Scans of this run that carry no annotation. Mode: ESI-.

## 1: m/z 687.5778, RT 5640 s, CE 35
550.032(3) 585.250(3) 620.271(3) 630.543(2) 641.938(14) 642.717(100) 647.866(2) 669.527(5) 670.606(5) 671.567(5) 672.629(6) 679.031(3)

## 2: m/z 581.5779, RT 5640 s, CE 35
281.067(12) 319.160(16) 331.141(29) 381.113(31) 493.476(13) 507.773(18) 512.598(14) 519.579(11) 521.511(34) 523.649(25) 535.375(19) 537.126(27) 545.340(22) 551.478(16) 563.091(100) 563.737(59) 564.570(21) 572.232(17)

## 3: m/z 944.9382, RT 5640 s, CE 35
338.800(3) 506.293(3) 674.664(4) 745.048(4) 879.813(6) 880.998(100) 898.104(3) 898.897(4) 901.111(3) 904.955(6) 924.835(20) 926.335(7) 927.004(2) 928.015(3)

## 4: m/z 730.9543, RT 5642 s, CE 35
256.304(20) 280.973(41) 331.158(66) 380.950(93) 431.039(27) 469.125(16) 481.052(65) 599.243(17) 611.965(20) 618.327(23) 650.687(26) 683.912(58) 685.722(42) 687.416(36) 690.967(19) 695.120(14) 711.034(29) 712.748(100)

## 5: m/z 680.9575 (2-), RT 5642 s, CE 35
218.783(15) 331.058(38) 451.448(21) 477.431(24) 492.982(25) 532.208(21) 551.883(24) 593.294(29) 607.597(24) 620.910(27) 622.926(20) 633.989(47) 635.269(25) 636.561(30) 642.296(16) 650.659(21) 662.559(100) 663.638(30)

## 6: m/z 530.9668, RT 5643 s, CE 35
223.036(12) 281.133(33) 331.126(73) 361.265(11) 362.236(12) 401.211(17) 427.300(22) 432.475(13) 442.318(15) 458.307(17) 463.123(50) 486.425(22) 491.912(12) 494.204(13) 503.316(16) 511.230(23) 512.325(100) 513.341(85)

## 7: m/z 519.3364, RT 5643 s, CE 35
265.131(10) 459.120(4) 461.491(2) 475.380(38) 476.380(14) 477.557(3) 499.039(5) 499.995(2) 501.396(100) 502.419(18) 503.333(31) 504.433(12)

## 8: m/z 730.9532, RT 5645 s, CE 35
268.882(22) 279.299(19) 280.948(85) 321.198(22) 330.924(93) 369.100(33) 392.977(20) 431.180(59) 484.323(18) 528.380(28) 666.985(36) 668.258(26) 680.814(56) 684.765(17) 686.420(41) 712.284(100) 713.220(52) 720.932(25)

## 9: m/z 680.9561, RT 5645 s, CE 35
280.958(40) 331.096(34) 429.389(29) 530.856(39) 538.459(21) 549.234(21) 588.814(26) 591.249(16) 616.740(30) 619.511(63) 620.622(22) 626.980(24) 634.934(28) 636.674(39) 637.393(35) 661.996(36) 662.642(100) 663.496(38)

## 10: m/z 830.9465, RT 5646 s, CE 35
280.923(35) 480.858(39) 495.202(38) 553.439(41) 569.042(44) 577.316(45) 766.645(56) 770.618(82) 785.028(43) 786.537(39) 787.794(100) 792.322(33) 794.619(40) 799.090(37) 810.747(71) 812.388(61) 813.516(46) 816.113(51)

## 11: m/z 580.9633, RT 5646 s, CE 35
168.956(17) 280.932(16) 331.115(37) 339.414(15) 381.063(23) 411.656(20) 492.529(26) 507.657(17) 519.401(29) 521.333(24) 522.705(15) 523.580(17) 534.011(22) 536.569(74) 537.644(14) 543.162(18) 562.417(100) 563.490(100)

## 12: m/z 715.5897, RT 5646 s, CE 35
461.416(49) 655.592(4) 669.479(5) 679.229(2) 683.604(3) 697.650(6) 699.619(100)

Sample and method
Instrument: LTQ-FT (Thermo Fisher Scientific)
Sample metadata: blank or medium control
Data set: LC-MS analysis of parsley
Repository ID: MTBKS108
